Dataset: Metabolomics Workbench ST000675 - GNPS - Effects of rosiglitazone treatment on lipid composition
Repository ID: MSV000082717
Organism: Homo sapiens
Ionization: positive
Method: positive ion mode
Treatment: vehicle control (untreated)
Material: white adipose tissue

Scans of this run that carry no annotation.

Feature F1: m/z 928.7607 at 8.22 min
m/z RelativeIntensity
491.3708 0.02
531.4057 0.02
599.5037 0.10
601.5189 0.04
611.4632 0.04
613.4836 0.11
615.4984 0.05
617.5183 0.02
629.4810 0.03
631.4899 0.02
769.6013 0.07
771.6017 0.01
793.6294 0.01
875.7081 0.06
893.7223 0.27
910.7322 0.04
911.7295 0.11
928.7520 1.00

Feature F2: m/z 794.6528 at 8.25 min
m/z RelativeIntensity
264.2696 0.08
453.3549 0.08
479.4008 0.06
493.3860 0.08
494.3915 0.12
495.3866 0.35
497.3851 0.41
503.4146 0.13
521.3859 1.00
521.4626 0.10
523.3973 0.09
523.4557 0.10
575.4995 0.66
577.5204 0.29
603.5277 0.23
759.6517 0.32
777.6399 0.13
777.6665 0.06

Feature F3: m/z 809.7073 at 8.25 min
m/z RelativeIntensity
491.4098 0.08
492.4117 0.14
493.4258 0.30
494.4286 0.37
518.4238 0.10
519.4404 0.42
520.4450 0.80
522.4668 0.12
546.4598 0.16
547.4782 0.12
548.4745 0.33
550.4952 0.13
573.4887 0.15
574.4938 0.31
576.5048 0.16
602.5236 0.13
774.6644 1.00
792.6793 0.44

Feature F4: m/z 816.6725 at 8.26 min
m/z RelativeIntensity
184.0726 0.02
467.3773 0.02
493.3869 0.02
499.3815 0.08
517.3852 0.13
519.4048 0.20
525.3942 0.16
543.4030 0.37
545.4193 0.06
575.5027 0.25
577.5155 0.40
599.4982 0.04
601.5233 0.03
625.5247 0.08
631.5675 0.03
781.6384 0.07
799.6423 0.56
816.6661 1.00

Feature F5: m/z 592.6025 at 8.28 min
m/z RelativeIntensity
109.1050 0.01
235.0545 0.01
252.2692 0.03
266.2857 0.31
284.2954 0.04
326.3450 0.11
347.1797 0.01
385.2333 0.01
574.5875 0.31
575.5352 0.01
575.5792 0.01
592.6042 1.00

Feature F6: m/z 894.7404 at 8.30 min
m/z RelativeIntensity
277.2200 0.02
463.3407 0.03
465.3622 0.02
493.3911 0.02
535.3975 0.02
549.4886 0.26
561.4506 0.05
587.4673 0.12
589.4824 0.06
603.4627 0.03
603.5314 0.02
615.4991 0.06
621.4741 0.03
719.5792 0.09
825.7029 0.02
843.7022 0.09
859.7052 0.03
894.7397 1.00

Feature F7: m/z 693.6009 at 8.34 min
m/z RelativeIntensity
394.3071 0.14
395.3142 0.30
396.3198 0.49
398.3329 0.30
407.3167 0.35
408.3182 0.62
410.3333 0.16
420.3215 0.22
469.4169 0.16
492.4190 0.24
520.4464 0.14
574.4933 0.18
587.5018 0.15
588.5047 1.00
630.6146 0.28
658.5557 0.18
676.5490 0.21
676.5782 0.15

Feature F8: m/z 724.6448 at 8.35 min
m/z RelativeIntensity
88.1139 0.33
313.2788 0.01
423.3085 0.02
425.3224 0.02
451.3430 0.06
465.3828 0.01
465.4051 0.01
467.4115 0.02
493.4191 0.02
495.4393 0.03
521.4597 0.08
523.4682 0.02
549.4890 0.02
575.5013 0.03
577.5176 0.20
605.5499 0.06
722.3692 0.01
724.6359 1.00

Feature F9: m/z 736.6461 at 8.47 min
m/z RelativeIntensity
74.0991 0.12
88.1143 0.10
89.1198 0.02
130.1552 0.01
179.0029 0.01
431.2841 0.01
507.4366 0.01
547.4659 0.01
549.4756 0.01
549.4988 0.01
630.6255 0.02
631.6049 0.01
631.6292 0.04
649.6342 0.02
701.5742 0.03
703.5336 0.01
719.5770 0.03
736.6409 1.00

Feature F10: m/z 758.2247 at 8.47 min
m/z RelativeIntensity
147.0666 0.02
207.0314 0.02
221.0849 0.05
266.9972 0.02
281.0522 0.19
295.1013 0.01
324.9942 0.01
326.9651 0.02
341.0215 0.08
355.0725 0.06
415.0390 0.06
429.0891 0.09
503.1060 0.16
523.4724 0.01
524.4773 0.01
739.6484 0.05
741.1745 0.01
758.2215 1.00

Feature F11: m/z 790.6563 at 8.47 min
m/z RelativeIntensity
100.1102 0.01
102.1287 0.14
155.1071 0.02
489.3586 0.02
491.3725 0.12
493.3947 0.05
495.4361 0.03
517.3926 0.07
573.4876 0.02
577.5250 0.06
599.6588 0.01
601.5216 0.39
603.5327 0.03
605.5496 0.23
755.6118 0.01
773.6404 0.07
773.6823 0.02
790.6578 1.00

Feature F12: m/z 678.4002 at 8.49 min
m/z RelativeIntensity
381.3048 0.09
405.3137 0.19
407.3154 0.37
573.5006 1.00
580.5542 0.11
601.5235 0.23
633.6516 0.53

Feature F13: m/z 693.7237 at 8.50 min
m/z RelativeIntensity
88.1136 0.30
262.2534 0.06
337.2748 0.20
338.2776 0.16
339.2902 0.10
340.2922 0.08
393.3401 0.06
394.3411 0.09
395.3546 0.19
396.3563 0.28
576.5082 0.05
588.5082 0.07
606.6219 0.14
630.6223 0.12
658.5864 1.00
676.5786 0.09
676.6022 0.16
693.7266 0.70

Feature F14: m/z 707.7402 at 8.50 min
m/z RelativeIntensity
263.2385 0.05
264.2418 0.04
265.2546 0.03
407.3170 0.54
408.3211 0.64
409.3335 0.53
410.3364 0.60
412.3523 0.03
434.3376 0.04
435.3490 0.03
436.3529 0.05
490.3995 0.03
520.4448 0.03
574.4923 0.10
601.5205 0.18
602.5223 1.00
672.5659 0.04
690.5762 0.22

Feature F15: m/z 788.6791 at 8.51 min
m/z RelativeIntensity
74.0974 0.05
83.0831 0.04
100.1135 0.72
184.0744 0.13
491.3816 0.09
523.4791 0.05
549.4944 0.13
560.4713 0.07
577.5197 0.06
599.5007 0.09
601.5226 0.06
602.5232 0.15
603.5363 1.00
753.6371 0.07
771.5974 0.05
771.6134 0.06
771.6418 0.11

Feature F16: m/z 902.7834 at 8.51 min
m/z RelativeIntensity
293.2110 0.33
571.4702 0.12
573.4861 0.52
575.5026 0.82
577.5185 0.09
587.4663 0.36
597.4871 0.12
603.4609 0.69
605.4755 0.63
613.4822 0.41
629.4761 0.92
631.4941 0.53
767.6174 0.17
849.6976 0.23
851.7094 0.56
867.7040 1.00
884.7274 0.19
885.7171 0.54

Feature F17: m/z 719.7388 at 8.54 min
m/z RelativeIntensity
88.1146 0.33
397.3292 0.06
398.3371 0.09
422.3170 0.04
446.3333 0.06
547.4521 0.04
548.4766 0.18
574.4852 0.07
604.5386 0.14
614.5287 0.07
618.6060 0.06
632.6375 0.15
661.5534 0.04
684.5761 0.06
684.6066 0.07
702.5906 0.08
702.6232 0.04
719.7377 1.00

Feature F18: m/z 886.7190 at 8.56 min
m/z RelativeIntensity
547.4748 0.04
571.4713 0.15
573.4871 0.14
575.5011 0.03
589.4788 0.02
597.4849 0.18
599.5048 0.05
630.4753 0.03
833.6970 0.03
851.7092 1.00
869.7194 0.08
886.7320 0.98

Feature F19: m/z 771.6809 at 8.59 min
m/z RelativeIntensity
313.2699 0.09
314.2759 0.07
315.2819 0.13
339.2870 0.07
340.2890 0.06
341.2973 0.09
475.3744 0.06
546.4606 0.08
547.4552 0.09
547.4791 0.08
548.4639 0.17
577.5246 0.16
578.5234 0.34
579.5226 0.55
580.5291 1.00
736.6383 0.07
754.6182 0.09
754.6699 0.07

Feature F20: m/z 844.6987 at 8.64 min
m/z RelativeIntensity
147.1192 0.02
339.2939 0.02
521.4591 0.02
543.4054 0.05
545.4225 0.62
547.4363 0.06
547.4807 0.04
548.4793 0.02
549.4771 0.03
562.4471 0.02
571.4406 0.13
575.5068 0.04
576.5052 0.03
577.5189 0.05
585.4573 0.02
603.5395 0.25
827.6740 0.83
844.7009 1.00

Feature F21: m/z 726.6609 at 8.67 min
m/z RelativeIntensity
88.1139 0.48
439.3712 0.01
467.4062 0.02
495.4437 0.05
523.4702 0.29
549.4886 0.02
551.5163 0.01
577.5273 0.02
579.5275 0.01
726.6557 1.00

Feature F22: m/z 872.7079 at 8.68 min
m/z RelativeIntensity
559.4675 0.17
573.4185 0.17
573.4750 0.40
575.4938 1.00
577.5193 0.34
578.5269 0.50
585.5031 0.18
589.4814 0.19
590.4831 0.36
599.4156 0.19
599.5068 0.23
601.4413 0.23
601.5117 0.14
615.5094 0.25
616.5048 0.62
837.6931 0.97
854.7459 0.24
855.6763 0.90

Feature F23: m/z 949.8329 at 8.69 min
m/z RelativeIntensity
277.2173 0.07
491.3744 0.10
492.3760 0.13
493.3896 0.09
494.3913 0.10
532.4110 0.10
603.5359 0.39
604.5381 0.85
614.4869 0.09
615.4983 0.48
616.5012 1.00
631.4974 0.09
632.4945 0.18
773.6320 0.14
774.6329 0.68
880.7488 0.13
898.7563 0.71
914.7505 0.14

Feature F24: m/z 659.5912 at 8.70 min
m/z RelativeIntensity
240.2386 0.01
355.2844 0.01
356.2856 0.02
357.2914 0.02
383.3159 0.12
384.3208 0.34
385.3220 0.54
386.3251 0.32
412.3456 0.02
413.3509 0.03
414.3547 0.02
525.4733 0.02
526.4865 0.02
551.5101 0.02
552.5040 0.08
553.5081 0.17
554.5133 0.56
659.5926 1.00

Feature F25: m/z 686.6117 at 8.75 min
m/z RelativeIntensity
383.3143 0.03
384.3194 0.08
385.3256 0.14
386.3263 0.14
387.3278 0.06
409.3372 0.03
410.3340 0.12
411.3388 0.28
412.3417 0.25
413.3472 0.15
414.3622 0.02
553.5062 0.02
579.5275 0.12
580.5300 0.17
581.5317 0.38
669.5766 0.01
669.5990 0.01
686.6121 1.00

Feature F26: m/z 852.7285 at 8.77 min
m/z RelativeIntensity
261.2238 0.03
277.2169 0.06
313.2760 0.02
333.2460 0.02
523.4724 0.46
545.4617 0.07
549.4953 0.04
561.4517 0.31
573.4901 0.06
577.5186 0.06
589.4832 0.21
783.6833 0.03
799.6847 0.05
801.6987 0.12
817.6937 0.14
834.7170 0.06
835.7019 0.02
852.7241 1.00

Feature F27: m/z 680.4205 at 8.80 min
m/z RelativeIntensity
135.1201 0.18
263.2395 0.12
379.2912 0.12
381.3016 0.22
383.3127 1.00
407.3180 0.86
409.3357 0.51
439.1929 0.23
495.2590 0.26
495.2795 0.11
547.4593 0.15
551.3086 0.15
575.4922 0.79
575.5173 0.59
607.3893 0.27
663.4384 0.16
663.4592 0.94
680.4189 0.16

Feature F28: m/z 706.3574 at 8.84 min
m/z RelativeIntensity
149.1000 0.06
407.3065 0.08
409.3340 0.40
433.3280 0.29
523.4701 1.00
523.4905 0.08
601.5212 0.47
689.5618 0.07
704.3409 0.04

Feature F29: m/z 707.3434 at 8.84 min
m/z RelativeIntensity
109.1004 0.07
407.3108 0.25
407.3286 0.08
409.3322 0.86
411.3473 0.85
434.3321 0.22
434.3481 0.26
435.3286 0.04
435.3504 0.65
437.3700 0.17
523.4656 0.21
524.4926 0.37
575.5269 0.35
601.5286 0.15
602.5242 0.20
603.5314 1.00
603.5558 0.23
634.6656 0.10

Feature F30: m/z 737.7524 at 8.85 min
m/z RelativeIntensity
436.3507 0.39
437.3574 0.70
438.3631 0.97
439.3700 1.00
440.3733 0.54
465.3868 0.26
491.4027 0.23
492.4062 0.22
519.4332 0.29
520.4372 0.31
522.4548 0.19
548.4724 0.27
549.4812 0.27
550.4863 0.33
576.4968 0.27
603.5280 0.41
604.5294 1.00
720.6162 0.41

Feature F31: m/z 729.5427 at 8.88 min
m/z RelativeIntensity
473.3589 0.06
729.5455 1.00

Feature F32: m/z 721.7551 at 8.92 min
m/z RelativeIntensity
88.1140 0.48
337.2769 0.09
338.2729 0.06
340.2957 0.03
423.3810 0.10
424.3522 0.03
424.3831 0.11
447.3458 0.03
448.3534 0.04
538.4937 0.06
550.4962 0.04
576.5040 0.06
588.5060 0.05
616.5411 0.03
634.6498 0.19
686.6133 0.51
704.6285 0.11
721.7552 1.00

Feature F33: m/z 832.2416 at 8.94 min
m/z RelativeIntensity
88.1141 0.05
221.0882 0.06
266.9990 0.03
281.0526 0.09
341.0172 0.05
355.0701 0.28
429.0881 0.05
503.1080 0.04
574.4799 0.03
575.4915 0.03
577.1312 0.03
599.5051 0.10
600.5052 0.20
601.5188 0.02
602.5080 0.04
815.2019 0.02
815.6804 0.02
832.2405 1.00

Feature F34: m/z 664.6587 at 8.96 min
m/z RelativeIntensity
264.2691 0.15
266.2815 0.04
278.2852 0.33
292.2989 0.05
296.2979 0.05
407.3172 0.33
628.6362 0.09
629.5452 0.02
646.6459 1.00
647.5656 0.06
647.5925 0.02
664.6569 0.25

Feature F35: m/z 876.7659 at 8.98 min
m/z RelativeIntensity
549.4873 0.05
551.5010 0.03
559.4760 0.09
561.4886 0.11
563.5027 0.08
573.4913 0.06
575.5038 0.21
577.5116 0.25
585.4890 0.07
587.5017 0.07
599.5028 0.07
601.5207 0.05
603.4673 0.06
603.5316 0.08
605.5119 0.11
841.7245 0.70
859.7167 0.10
876.7571 1.00

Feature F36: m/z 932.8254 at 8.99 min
m/z RelativeIntensity
577.5175 0.19
599.4991 0.16
601.5169 0.24
603.5333 0.81
604.5372 0.29
605.5436 0.40
613.4816 0.15
614.4846 0.24
615.4932 0.65
617.5070 0.17
631.4895 0.33
632.4937 0.38
633.5055 0.97
879.7266 0.37
881.7533 0.65
897.7483 1.00
914.7739 0.17
915.7533 0.46

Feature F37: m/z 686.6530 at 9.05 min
m/z RelativeIntensity
384.3208 0.05
385.3219 0.04
411.3480 0.42
412.3516 1.00
413.3544 0.92
439.3779 0.09
440.3815 0.25
441.3851 0.24
468.4141 0.14
469.4169 0.22
496.4440 0.10
497.4456 0.21
524.4769 0.14
525.4782 0.33
551.5029 0.06
552.5065 0.30
553.5103 0.83
581.5414 0.06

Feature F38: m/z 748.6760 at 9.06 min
m/z RelativeIntensity
449.3623 0.46
451.3787 1.00
453.3945 0.24
463.3782 0.12
475.3778 0.28
477.3934 0.37
489.3954 0.36
503.4073 0.18
525.4800 0.10
531.4398 0.09
547.4711 0.22
559.4747 0.13
561.4876 0.34
573.4873 0.38
575.5034 0.31
587.5034 0.14
601.5179 0.47
731.6179 0.21

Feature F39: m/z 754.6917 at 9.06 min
m/z RelativeIntensity
88.1137 0.37
239.2349 0.01
481.3845 0.03
495.4407 0.05
509.4344 0.01
523.4714 0.34
525.4825 0.01
551.5038 0.31
577.5159 0.01
578.5073 0.01
737.6293 0.02
754.6833 1.00

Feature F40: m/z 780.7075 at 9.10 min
m/z RelativeIntensity
88.1146 0.41
495.4429 0.03
507.4051 0.04
521.4549 0.12
523.4739 0.08
549.4893 0.48
577.5206 0.86
763.6454 0.04
780.6984 1.00

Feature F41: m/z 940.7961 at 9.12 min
m/z RelativeIntensity
575.5071 0.06
577.5186 0.03
591.5020 0.03
599.5013 0.04
601.5192 0.10
617.5115 0.03
623.5033 0.08
625.5177 0.08
627.5331 0.07
641.5178 0.05
643.5278 0.05
649.5224 0.05
651.5364 0.04
653.5543 0.04
887.7544 0.03
905.7568 0.80
923.7586 0.10
940.7869 1.00

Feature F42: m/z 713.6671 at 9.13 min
m/z RelativeIntensity
409.3330 0.06
410.3334 0.13
411.3412 0.31
412.3489 0.50
413.3532 0.56
414.3553 0.30
437.3642 0.13
438.3657 0.53
439.3700 0.77
440.3725 0.56
467.4023 0.07
524.4660 0.06
552.4954 0.08
578.5204 0.22
579.5247 0.51
580.5291 1.00
607.5565 0.11
608.5577 0.33

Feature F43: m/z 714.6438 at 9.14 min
m/z RelativeIntensity
411.3431 0.05
412.3502 0.09
413.3533 0.13
414.3585 0.11
415.3601 0.06
438.3590 0.04
439.3697 0.18
440.3695 0.16
441.3754 0.14
468.4102 0.04
525.4727 0.03
578.5207 0.05
579.5281 0.07
580.5322 0.17
581.5309 0.24
608.5689 0.04
609.5652 0.08
714.6386 1.00

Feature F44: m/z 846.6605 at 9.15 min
m/z RelativeIntensity
161.1324 0.06
293.2278 0.02
311.2398 0.02
313.2748 0.02
501.3930 0.31
549.4854 0.03
550.4910 0.02
551.5035 0.03
573.3929 0.09
573.4872 0.04
589.4886 0.03
590.4812 0.06
618.5113 0.02
623.5002 0.25
829.6332 0.03
829.7089 0.05
829.7393 0.04
846.6597 1.00

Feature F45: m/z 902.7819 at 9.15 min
m/z RelativeIntensity
291.1975 0.07
551.5079 0.01
575.5027 0.14
577.5177 0.17
585.4869 0.02
587.5040 0.03
589.5181 0.11
601.5147 0.11
603.5010 0.44
604.5374 0.02
605.5105 0.12
611.4922 0.02
615.5009 0.03
617.5094 0.05
629.4773 0.37
867.7399 0.37
885.7153 0.52
902.7699 1.00

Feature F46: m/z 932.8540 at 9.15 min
m/z RelativeIntensity
277.2170 0.11
339.2903 0.07
597.4872 0.07
599.5026 0.30
601.5190 0.06
603.5339 0.83
613.4821 0.07
615.4973 1.00
617.5138 0.07
631.4944 0.07
633.5072 0.08
757.6332 0.06
797.6639 0.11
863.7461 0.06
879.7420 0.22
881.7575 0.60
897.7528 0.59
914.7773 0.19

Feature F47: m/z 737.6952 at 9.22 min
m/z RelativeIntensity
436.3521 0.19
437.3635 0.49
438.3673 0.72
439.3801 0.44
440.3828 0.83
463.3794 0.57
464.3827 1.00
466.3988 0.24
491.4109 0.16
492.4133 0.35
520.4453 0.32
522.4612 0.19
548.4761 0.23
550.4918 0.55
575.5049 0.17
576.5076 0.97
578.5211 0.17
604.5396 0.72

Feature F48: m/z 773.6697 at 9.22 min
m/z RelativeIntensity
161.1326 0.07
162.1369 0.03
473.3647 0.08
474.3668 0.12
499.3793 0.09
500.3810 0.16
501.3941 0.06
502.3993 0.11
527.4108 0.08
528.4140 0.15
549.4857 0.42
550.4916 1.00

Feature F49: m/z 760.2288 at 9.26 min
m/z RelativeIntensity
161.1362 0.02
461.3664 0.10
487.3774 0.39
501.3961 0.22
515.3962 0.08
523.4943 0.03
537.4874 0.76
575.5023 0.07
577.5192 1.00
743.6255 0.08

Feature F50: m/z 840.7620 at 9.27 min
m/z RelativeIntensity
518.4315 0.06
519.4344 0.06
521.4543 0.08
523.4714 0.27
524.4744 0.10
525.4816 0.10
545.4504 0.05
549.4889 1.00
551.5051 0.82
565.4838 0.07
566.4879 0.23
567.4911 0.31
577.5229 0.11
594.5179 0.09
595.5253 0.09
805.7272 0.14
823.6868 0.05
823.7346 0.16

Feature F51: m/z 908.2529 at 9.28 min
m/z RelativeIntensity
575.4993 0.16
576.5054 0.14
577.5139 0.42
578.5169 0.27
589.5192 0.17
590.5176 0.45
599.5026 0.30
603.5399 0.20
604.5401 0.23
616.5190 0.23
617.5153 0.14
634.5109 0.13
857.7828 0.14
872.7165 0.20
872.7639 0.38
890.7363 0.12
890.7793 0.34
908.2601 1.00

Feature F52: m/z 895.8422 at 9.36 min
m/z RelativeIntensity
549.4908 0.05
550.4883 0.09
575.5039 0.04
576.5054 0.09
577.5164 0.57
578.5217 1.00
579.5253 0.11
580.5302 0.08
602.5220 0.06
603.5319 0.35
604.5373 0.69
605.5426 0.10
606.5494 0.12
613.4826 0.04
621.5428 0.07
622.5468 0.11
860.7715 0.60
878.7874 0.42

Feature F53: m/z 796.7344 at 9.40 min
m/z RelativeIntensity
74.0997 0.07
102.1290 0.30
197.0822 0.04
468.4160 0.03
481.4324 0.04
509.4537 0.03
523.4578 0.05
523.4780 0.05
537.4868 0.23
549.4866 0.02
551.4717 0.03
551.4999 0.03
565.5023 0.06
577.5201 0.05
778.6450 0.02
779.6508 0.05
779.6830 0.05
796.7350 1.00

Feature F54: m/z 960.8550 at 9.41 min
m/z RelativeIntensity
88.1143 0.10
277.2177 0.02
599.5007 0.02
603.5380 0.02
615.5004 0.07
627.5349 0.02
629.5589 0.01
631.5673 0.10
641.5143 0.01
643.5325 0.09
649.5303 0.02
825.6968 0.02
891.7874 0.01
907.7749 0.05
909.7924 0.09
925.7883 0.12
942.8088 0.03
960.8495 1.00

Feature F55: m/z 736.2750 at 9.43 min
m/z RelativeIntensity
437.3629 0.69
439.3718 0.91
463.3789 0.71
465.3905 0.46
467.3895 0.08
491.4128 0.17
493.4203 0.35
519.4289 0.75
519.4580 0.35
523.4612 0.09
547.4799 1.00
549.4906 0.27
575.4958 0.65
577.5331 0.19
603.5414 0.10

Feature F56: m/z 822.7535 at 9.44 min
m/z RelativeIntensity
74.1004 0.03
102.1284 0.36
507.4671 0.03
523.4548 0.03
535.4894 0.03
549.4888 0.12
551.4922 0.03
563.5009 0.05
563.5214 0.04
565.4900 0.02
575.4934 0.02
577.5062 0.03
577.5297 0.04
578.5341 0.03
599.5001 0.04
805.7426 0.02
805.7999 0.03
822.7439 1.00

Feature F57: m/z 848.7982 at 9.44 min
m/z RelativeIntensity
102.1299 1.00
535.4598 0.06
535.4850 0.03
537.4935 0.04
538.4896 0.03
539.5010 0.06
549.4852 0.15
550.4821 0.04
551.4932 0.08
552.5004 0.05
573.4876 0.03
575.5078 0.10
577.4738 0.03
577.5031 0.05
591.5010 0.06
592.4990 0.17
601.5122 0.04
831.6990 0.10

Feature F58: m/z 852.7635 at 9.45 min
m/z RelativeIntensity
523.4720 0.20
531.4387 0.06
533.4584 0.08
537.4888 0.28
551.4728 0.06
551.5032 0.09
565.4767 0.12
565.5056 0.10
577.5186 0.09
578.5076 0.09
579.4959 1.00
593.5157 0.25
597.4835 0.09
599.5021 0.07
607.5228 0.17
770.6228 0.08
835.6954 0.12
835.7453 0.07

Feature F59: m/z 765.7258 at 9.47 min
m/z RelativeIntensity
465.3938 0.41
466.3974 0.56
467.4090 0.69
468.4115 0.88
491.4085 0.64
492.4123 0.91
493.4247 0.26
494.4274 0.42
519.4405 0.41
520.4436 0.72
522.4595 0.26
547.4717 0.42
548.4744 0.84
550.4913 0.27
575.5024 0.42
576.5055 1.00
578.5214 0.31
604.5377 0.20

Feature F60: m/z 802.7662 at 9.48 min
m/z RelativeIntensity
161.1336 0.06
502.3978 0.18
503.4054 0.28
505.4260 0.28
507.4414 0.17
517.4255 0.07
522.5251 0.08
527.4096 0.08
528.4136 0.28
529.4177 0.34
577.5201 0.16
578.5241 0.71
579.5263 1.00
585.4868 0.07
599.5042 0.12
601.5197 0.22
784.7538 0.09
785.6644 0.16
